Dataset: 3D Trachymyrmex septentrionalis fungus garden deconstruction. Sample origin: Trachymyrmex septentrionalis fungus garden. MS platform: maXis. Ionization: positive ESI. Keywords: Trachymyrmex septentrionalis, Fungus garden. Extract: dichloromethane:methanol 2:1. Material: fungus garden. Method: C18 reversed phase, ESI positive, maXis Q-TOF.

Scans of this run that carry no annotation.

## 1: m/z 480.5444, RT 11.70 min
large, >33%	480.5502
medium, 8-33%	282.3058; 324.3354; 324.3593; 356.3904
small, <8%	109.1019; 181.0505; 215.0556; 256.3003; 338.3724; 339.3879; 340.1299; 341.3684; 357.4026; 478.2345; 478.5474

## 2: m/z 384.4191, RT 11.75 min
large, >33%	254.2844; 256.2962; 272.2950; 382.4404
medium, 8-33%	251.1917; 255.2845; 273.2936; 282.3214; 283.3189; 384.4145
small, <8%	145.8223; 156.1787; 170.1932; 177.1630; 198.2224; 216.0120; 240.2578; 251.0958; 284.3175; 300.3335; 301.3319; 382.2660

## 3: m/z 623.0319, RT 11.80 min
large, >33%	540.0027; 558.0166; 620.7053; 623.0359
medium, 8-33%	103.0039; 168.0027; 245.9396; 247.9261; 289.9474; 291.9378; 292.9293; 300.3282; 301.3204; 329.9586; 331.9591; 351.9593; 393.9668; 413.9796; 414.9678; 415.9759; 455.9784; 457.9758; 475.9914; 477.9851; 478.9979; 539.9423; 541.0089; 621.5074

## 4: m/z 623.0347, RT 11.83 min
large, >33%	540.0089
medium, 8-33%	248.9766; 267.9419; 287.9500; 289.9373; 290.9251; 291.9376; 300.3255; 300.3533; 301.3284; 351.9595; 353.9610; 373.9616; 391.9877; 393.9715; 413.9730; 415.9767; 416.9720; 455.9888; 476.0015; 477.9805; 479.0015; 495.9940; 536.6271; 541.0039; 558.0195; 620.7051
small, <8%	392.0387

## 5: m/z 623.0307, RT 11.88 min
large, >33%	477.9919; 540.0059; 623.0320
medium, 8-33%	269.9336; 289.9453; 290.9274; 300.3282; 311.9439; 331.9462; 333.9305; 351.9552; 413.9846; 415.9680; 455.9902; 475.9933; 478.9821; 541.0131; 558.0124; 620.7098
small, <8%	227.9628; 248.9190; 252.9315; 270.9149; 283.3139; 290.8810; 291.9389; 393.9713; 395.9601

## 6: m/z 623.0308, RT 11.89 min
large, >33%	540.0031; 623.0303
medium, 8-33%	125.9954; 186.9713; 204.9682; 250.9081; 274.9279; 289.9455; 290.9289; 300.3230; 302.3458; 329.9578; 331.9503; 351.9610; 353.9587; 373.9490; 393.9670; 395.9574; 411.9800; 413.9689; 415.9854; 455.9896; 475.9910; 476.9866; 477.9858; 541.0038; 558.0209; 620.6981

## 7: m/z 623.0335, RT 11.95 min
large, >33%	475.9965; 477.9827; 540.0046; 623.0281
medium, 8-33%	270.9734; 288.9361; 289.9486; 300.3289; 331.9604; 349.9668; 351.9521; 352.9570; 393.9718; 395.9613; 413.9901; 415.9754; 416.9539; 455.9861; 456.0174; 478.9867; 541.0045; 558.0166; 620.6273; 620.7000
small, <8%	185.9468; 204.9510; 272.9505; 301.3356

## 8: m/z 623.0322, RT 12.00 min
large, >33%	455.9864; 540.0115; 623.0388
medium, 8-33%	109.0992; 123.0436; 145.9975; 266.9238; 287.9485; 292.9216; 300.3223; 331.9511; 351.9723; 391.9485; 393.9703; 415.9810; 435.9661; 475.9957; 477.9858; 478.9918; 541.0059; 558.0222; 566.6231; 620.7195; 621.4158
small, <8%	133.1024; 247.9315; 350.9450; 368.3532

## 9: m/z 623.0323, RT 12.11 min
large, >33%	477.9830; 540.0079; 623.0288
medium, 8-33%	300.3284; 331.9550; 349.9701; 351.9606; 353.9487; 393.9698; 413.9699; 415.9708; 455.9821; 457.9805; 475.9923; 541.0067; 558.0191; 620.7087
small, <8%	265.9483; 269.9331; 285.9474; 287.9441; 289.9449; 329.9517; 334.9475; 395.9627; 414.9831; 416.9537; 536.6224

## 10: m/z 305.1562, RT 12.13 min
large, >33%	305.1566
small, <8%	178.0491; 184.1028; 201.0759; 212.2439; 218.9071; 303.1369

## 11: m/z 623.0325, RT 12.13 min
large, >33%	477.9913; 540.0049; 623.0338
medium, 8-33%	300.3288; 353.9563; 393.9725; 413.9819; 415.9700; 455.9858; 475.9872; 541.0096; 558.0192; 620.7032
small, <8%	125.9903; 168.0031; 245.9413; 267.9402; 289.9417; 291.9352; 301.3232; 329.9606; 331.9562; 351.9590; 373.9711; 395.9639; 496.0065; 539.9119; 557.9296

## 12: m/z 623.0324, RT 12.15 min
large, >33%	477.9868; 540.0061; 623.0330
medium, 8-33%	331.9538; 393.9713; 413.9764; 415.9725; 455.9924; 475.9908; 541.0098; 558.0163; 620.7068
small, <8%	125.9928; 269.9362; 274.9320; 287.9513; 289.9437; 291.9388; 292.9216; 311.9558; 329.9543; 351.9595; 353.9551; 411.9838; 457.9783; 478.9891; 494.0040; 559.0139

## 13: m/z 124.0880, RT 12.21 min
large, >33%	124.0883
medium, 8-33%	107.0613; 121.0908
small, <8%	105.0727; 106.0684; 109.0803; 121.0742; 121.9654; 122.1013

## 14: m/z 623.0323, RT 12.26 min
large, >33%	477.9896; 540.0058; 558.0156; 623.0340
medium, 8-33%	290.9260; 331.9536; 351.9569; 393.9677; 413.9752; 415.9720; 455.9870; 457.9876; 475.9915; 541.0066
small, <8%	216.9243; 226.9480; 247.9321; 265.9493; 268.9893; 289.9473; 291.9435; 311.9500; 391.9671; 395.9708; 416.9623; 478.9835; 602.0265

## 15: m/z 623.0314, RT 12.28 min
large, >33%	477.9891; 540.0058; 558.0154; 623.0350
medium, 8-33%	331.9534; 351.9622; 393.9721; 413.9763; 415.9745; 455.9864; 475.9970; 541.0115
small, <8%	158.9640; 216.9283; 226.9508; 247.9326; 269.9347; 287.9486; 289.9418; 290.9220; 329.9561; 333.9485; 353.9573; 373.9657; 411.9868; 414.9656; 457.9852; 478.9855

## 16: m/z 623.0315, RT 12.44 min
large, >33%	477.9884; 540.0054; 558.0175; 623.0308
medium, 8-33%	289.9440; 331.9532; 351.9601; 393.9709; 413.9768; 415.9737; 455.9884; 475.9939; 541.0080
small, <8%	125.9938; 245.9331; 287.9462; 291.9380; 311.9491; 329.9594; 333.9492; 349.9677; 352.9440; 353.9549; 373.9635; 395.9694; 457.9846; 478.9890; 559.0184

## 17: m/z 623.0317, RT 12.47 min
large, >33%	477.9881; 540.0062; 623.0319
medium, 8-33%	331.9545; 351.9594; 393.9701; 413.9756; 415.9716; 455.9868; 475.9925; 541.0089; 558.0174
small, <8%	287.9466; 289.9420; 290.9286; 291.9379; 329.9565; 353.9572; 373.9662; 395.9685; 457.9823; 478.9903; 559.0222

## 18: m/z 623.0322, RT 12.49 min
large, >33%	477.9900; 540.0058; 623.0331
medium, 8-33%	331.9529; 393.9722; 413.9772; 415.9728; 455.9868; 475.9944; 541.0107; 558.0167
small, <8%	269.9377; 287.9450; 289.9448; 291.9420; 329.9607; 351.9597; 353.9548; 373.9644; 395.9657; 457.9817; 478.9893

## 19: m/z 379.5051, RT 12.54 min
large, >33%	115.9603; 133.9715
medium, 8-33%	116.9752; 122.9908; 131.9763; 145.0493; 151.9809; 162.0163; 162.9731; 202.1029; 228.9267; 243.9367; 247.9353; 248.9781; 254.9285; 271.9308; 291.9376; 292.9204; 306.8658; 309.9603; 313.9461; 330.9323; 331.2224; 331.9527; 337.2150; 355.1910; 373.9704; 376.9475

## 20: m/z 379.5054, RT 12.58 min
large, >33%	133.9704
medium, 8-33%	105.0020; 107.0332; 113.9647; 115.9604; 116.9635; 131.9711; 145.0526; 151.9810; 202.1145; 227.1452; 245.9318; 277.9692; 290.8795; 290.9370; 297.9479; 298.9834; 309.9511; 311.9450; 313.1980; 329.9566; 330.8570; 331.2426; 331.9395; 333.9442; 337.1998; 355.2080; 373.9616

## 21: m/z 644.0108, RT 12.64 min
large, >33%	602.0198; 644.0052
medium, 8-33%	214.9153; 250.9409; 455.9827; 541.0220; 581.9988; 603.0409; 622.0404; 640.9985
small, <8%	140.9149; 152.0213; 189.9655; 208.9310; 239.9110; 249.9061; 332.9993; 354.8898; 430.7642; 433.9224; 460.9782; 486.5032; 495.1876; 501.6738; 539.9975; 597.9577; 626.3701; 635.9744

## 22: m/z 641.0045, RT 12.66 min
large, >33%	602.0180
medium, 8-33%	254.9306; 582.0317; 603.0258; 622.0225
small, <8%	266.9128; 280.8920; 386.8241; 386.8841; 391.9723; 443.1547; 452.1812; 531.1414; 538.7587; 579.9217; 581.9977; 631.4966

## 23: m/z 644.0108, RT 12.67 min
large, >33%	602.0230; 644.0060
medium, 8-33%	204.0345; 250.9396; 290.9367; 322.8601; 471.7116; 517.9976; 562.0146; 581.9882; 582.0220; 603.0419; 622.0294; 637.9622; 640.9935
small, <8%	138.9807; 217.8620; 309.9467; 340.8713; 417.8625; 464.1412; 476.9235; 501.9983; 520.0013; 538.9947; 539.9910; 578.1039; 639.9558

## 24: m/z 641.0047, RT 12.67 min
large, >33%	602.0193
medium, 8-33%	603.0290; 622.0179; 641.0075
small, <8%	232.9224; 242.9129; 245.1300; 250.9339; 266.9109; 284.9209; 291.0034; 300.8516; 319.9961; 369.8657; 437.9735; 455.9803; 495.7201; 499.6978; 517.9493; 538.6853; 540.0154; 541.9965; 549.7401; 562.0115; 562.4537; 604.0477; 604.9997

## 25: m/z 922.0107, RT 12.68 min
large, >33%	922.0132
medium, 8-33%	622.0275; 705.9854; 737.1374
small, <8%	101.0692; 230.8928; 266.9172; 281.8929; 289.8891; 301.0746; 313.9458; 368.8120; 473.2497; 541.3888; 580.6778; 587.8287; 593.3751; 602.0128; 678.9902; 687.9698; 696.1674; 707.0178; 730.6082; 739.9399; 760.8658; 780.1778; 814.4191; 853.7958

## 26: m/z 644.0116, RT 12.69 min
large, >33%	602.0218; 644.0107
medium, 8-33%	228.9765; 268.9463; 582.0081; 603.0229; 617.9595; 637.9767
small, <8%	154.8892; 250.9299; 253.9495; 373.9618; 455.9841; 474.9037; 508.1534; 518.0092; 520.0109; 528.9258; 540.0034; 540.9779; 541.9904; 548.8044; 562.0473; 604.0358; 619.9570; 622.0311; 639.9891; 641.0245

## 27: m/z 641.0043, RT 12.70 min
large, >33%	602.0241
medium, 8-33%	603.0366; 604.0350; 622.0308
small, <8%	185.0103; 187.0223; 232.9314; 309.9506; 364.9149; 428.9631; 443.1725; 455.9814; 473.7814; 500.2709; 502.9114; 507.7327; 511.7575; 513.3464; 518.0069; 524.4302; 528.7264; 540.0045; 552.0387; 582.0126; 585.1826; 601.9246; 601.9747; 621.9776

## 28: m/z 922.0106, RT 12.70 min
large, >33%	622.0321; 922.0151
medium, 8-33%	301.1438; 599.1035; 705.9929
small, <8%	160.9673; 206.0425; 240.2448; 242.9422; 250.0971; 351.9041; 398.9225; 467.1878; 520.8083; 527.2130; 546.9026; 557.9985; 571.8680; 586.2822; 678.9494; 706.9963; 723.9816; 772.5795; 784.2363; 790.0236; 818.8845; 842.5189; 908.6904

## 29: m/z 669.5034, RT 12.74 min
large, >33%	622.0312
medium, 8-33%	540.0099; 602.0240; 623.0311
small, <8%	230.8885; 232.9178; 268.9512; 341.2089; 459.5103; 460.8557; 467.1591; 486.8994; 531.7350; 538.7322; 552.5633; 565.1667; 565.7286; 581.1988; 601.9088; 603.0161; 622.9867; 624.0385; 630.4874; 631.7306; 641.0032; 648.9840

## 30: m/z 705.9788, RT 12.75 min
large, >33%	602.0223; 644.0104; 705.9774
medium, 8-33%	622.0297; 645.0049
small, <8%	140.9769; 206.9705; 288.8869; 294.9567; 388.8723; 476.7783; 521.0013; 527.8480; 639.9869; 644.9583; 646.0358; 658.0277; 695.9445

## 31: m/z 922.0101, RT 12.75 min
large, >33%	922.0164
medium, 8-33%	622.0243; 705.9753
small, <8%	96.0849; 202.9770; 239.0263; 251.0027; 263.0067; 301.1423; 302.1292; 319.1888; 344.8763; 590.8302; 603.3813; 611.0237; 697.6171; 700.2977; 708.3442; 717.6706; 725.9775; 768.9283; 778.4237

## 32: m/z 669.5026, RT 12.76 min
large, >33%	602.0200; 622.0275
medium, 8-33%	540.0144; 603.0203; 623.0267
small, <8%	168.0108; 248.9001; 250.9389; 357.2234; 438.9037; 443.1684; 455.9828; 486.2137; 524.6401; 557.3268; 582.0104; 587.1823; 591.1340; 597.5788; 624.0331; 626.7944; 637.6904; 640.4733; 641.5142; 648.9970; 649.9805; 657.9853

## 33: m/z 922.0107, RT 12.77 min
large, >33%	922.0125
medium, 8-33%	468.8631; 506.1354; 622.0322; 742.5527; 876.4415
small, <8%	232.9046; 235.9554; 276.9613; 282.9442; 301.1466; 391.8732; 465.8011; 516.8336; 529.3680; 645.2797; 647.7859; 667.1313

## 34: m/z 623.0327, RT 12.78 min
large, >33%	477.9891; 540.0051; 558.0181; 623.0318
medium, 8-33%	331.9529; 351.9594; 393.9702; 413.9772; 415.9723; 455.9869; 475.9932; 541.0078
small, <8%	269.9382; 287.9489; 289.9440; 290.9273; 291.9372; 311.9467; 329.9582; 333.9477; 349.9664; 353.9558; 373.9642; 395.9660; 411.9797; 457.9839; 478.9880; 559.0225

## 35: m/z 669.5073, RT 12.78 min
large, >33%	602.0220; 622.0294
medium, 8-33%	540.0097; 623.0319
small, <8%	106.9897; 224.0074; 327.2306; 347.8285; 396.0438; 435.2041; 436.3086; 466.9953; 477.9722; 520.0142; 541.0142; 582.0077; 588.1226; 601.9045; 601.9661; 603.0481; 603.1498; 621.9115; 624.0196; 639.4833; 640.9980; 641.5056; 649.9885; 659.9672

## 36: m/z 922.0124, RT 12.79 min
large, >33%	922.0161
medium, 8-33%	622.0251
small, <8%	225.0714; 288.8970; 303.2385; 464.8005; 567.2903; 625.1956; 696.9882; 705.9890; 707.3934; 713.9709; 784.8817; 789.1501; 790.0224; 814.8168

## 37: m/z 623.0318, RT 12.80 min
large, >33%	477.9889; 540.0050; 558.0158; 623.0313
medium, 8-33%	331.9530; 351.9580; 393.9697; 413.9738; 415.9716; 455.9857; 475.9933; 541.0085
small, <8%	269.9369; 287.9470; 289.9437; 291.9403; 329.9579; 333.9486; 353.9548; 373.9626; 395.9657; 457.9832; 478.9859; 559.0186

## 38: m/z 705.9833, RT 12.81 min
large, >33%	602.0338; 644.0136; 705.9846
medium, 8-33%	250.9350; 622.0174; 643.9648; 645.0004; 685.9672
small, <8%	168.9488; 290.9431; 309.9490; 395.9582; 424.8772; 433.8255; 457.9893; 462.9423; 514.7711; 538.9152; 539.9929; 540.0375; 554.2465; 580.9288; 590.7823; 603.0133; 608.9866; 657.9929; 662.2462; 683.1670

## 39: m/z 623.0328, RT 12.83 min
large, >33%	477.9890; 540.0064; 623.0314
medium, 8-33%	331.9533; 351.9602; 393.9698; 413.9772; 415.9735; 455.9871; 475.9939; 541.0089; 558.0171
small, <8%	125.9930; 269.9392; 287.9458; 289.9424; 290.9274; 309.9512; 329.9590; 333.9489; 349.9649; 352.9467; 353.9548; 373.9643; 395.9644; 457.9808; 478.9872; 559.0159

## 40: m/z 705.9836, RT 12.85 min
large, >33%	602.0246; 644.0098
medium, 8-33%	518.0153; 562.0001; 582.0079; 622.0221; 645.0073; 677.9663; 685.9891; 705.9814
small, <8%	145.0129; 268.9595; 285.1834; 315.2040; 398.9658; 405.8968; 406.4264; 426.8964; 499.8364; 538.0220; 539.9962; 544.5712; 553.0653; 594.6718; 603.0410; 623.0593; 657.9709; 679.9911

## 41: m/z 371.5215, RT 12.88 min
large, >33%	124.0892; 156.9993; 248.9756; 270.9707; 290.9845; 317.9880; 318.9866; 319.1034; 333.1645

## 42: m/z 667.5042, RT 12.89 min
large, >33%	622.0292
medium, 8-33%	477.9883; 540.0133; 582.0207; 602.0211; 623.0306
small, <8%	126.0352; 165.1217; 291.9403; 324.9018; 331.2166; 371.9635; 393.9647; 393.9875; 413.9749; 415.9703; 453.9939; 457.9837; 485.7071; 519.9849; 538.0136; 562.0123; 589.7648; 603.0198; 624.0593; 641.0071; 641.5101; 657.9925

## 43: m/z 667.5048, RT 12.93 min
large, >33%	602.0172; 622.0276
medium, 8-33%	623.0301
small, <8%	331.2099; 395.9680; 421.8779; 457.9806; 476.0163; 496.2709; 519.9720; 539.9984; 550.5434; 551.2809; 582.0049; 603.0271; 608.0464; 610.6378; 624.9787; 632.8126; 641.0257; 648.4827; 655.9221

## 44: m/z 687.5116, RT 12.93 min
large, >33%	540.0070; 602.0246; 648.9951
medium, 8-33%	582.0137; 603.0225; 622.0234; 638.9856; 649.4828
small, <8%	167.0234; 276.0040; 354.9601; 437.9834; 466.3895; 476.0032; 477.9901; 478.9859; 520.0135; 540.9919; 604.0310; 628.9802; 639.4959; 644.0166; 648.4904; 648.9127; 649.9832; 650.0166; 650.5032; 675.9506

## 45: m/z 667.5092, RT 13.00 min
large, >33%	622.0281
medium, 8-33%	540.0026; 602.0177; 623.0302
small, <8%	204.9725; 354.9966; 403.0135; 477.9872; 519.6948; 533.3395; 539.9114; 582.0059; 588.9002; 603.0197; 622.5530; 624.0402; 641.0034; 648.4670

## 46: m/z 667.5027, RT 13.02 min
large, >33%	622.0305
medium, 8-33%	540.0006; 602.0190; 623.0361
small, <8%	250.9360; 256.9760; 280.8747; 331.2137; 404.8839; 405.8965; 408.8472; 415.0263; 493.1682; 498.4319; 519.9911; 525.9666; 526.8642; 534.7711; 541.0023; 601.7018; 603.0345; 624.0227; 648.4866

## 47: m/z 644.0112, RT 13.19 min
large, >33%	602.0233; 644.0134
medium, 8-33%	455.9876; 582.0237; 603.0273; 619.9648; 639.9529; 640.9675
small, <8%	102.9841; 104.0126; 246.9857; 248.9822; 268.9608; 371.9737; 389.8103; 435.9860; 478.0104; 498.9767; 499.9973; 521.9833; 542.0002; 562.0107; 637.9724

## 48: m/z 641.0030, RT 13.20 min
large, >33%	602.0245
medium, 8-33%	603.0170; 641.0056
small, <8%	205.9723; 353.2138; 382.1768; 517.9915; 540.0173; 581.9866; 604.0424

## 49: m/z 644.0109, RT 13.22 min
large, >33%	602.0245; 644.0090
medium, 8-33%	331.9635; 455.9898; 477.9876; 518.0060; 521.9921; 540.0097; 561.9983; 582.0201; 603.0347; 604.0356; 637.9722
small, <8%	105.0158; 192.0581; 212.9124; 300.9944; 310.9982; 370.9491; 385.0422; 453.9879; 497.0130; 538.0037; 540.9938; 615.9302; 617.9753; 639.9600; 641.9867

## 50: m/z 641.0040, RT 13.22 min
large, >33%	602.0236
medium, 8-33%	582.0015; 603.0267; 641.0120
small, <8%	248.9768; 260.0341; 273.0350; 288.0212; 298.9593; 329.9381; 333.2043; 382.8463; 432.0053; 455.9818; 471.7520; 478.0016; 518.0023; 540.0072; 541.0163

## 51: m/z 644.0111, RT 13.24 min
large, >33%	602.0261; 644.0089
medium, 8-33%	518.0092; 562.0054; 582.0164; 603.0113; 640.9656
small, <8%	170.9583; 254.9255; 269.9258; 311.9490; 331.9560; 352.9285; 415.9681; 453.9912; 456.9822; 479.9820; 494.9875; 520.0322; 540.0078; 542.0180; 581.9680; 583.9611; 590.5759; 604.0192; 617.9819; 619.9855; 639.9683
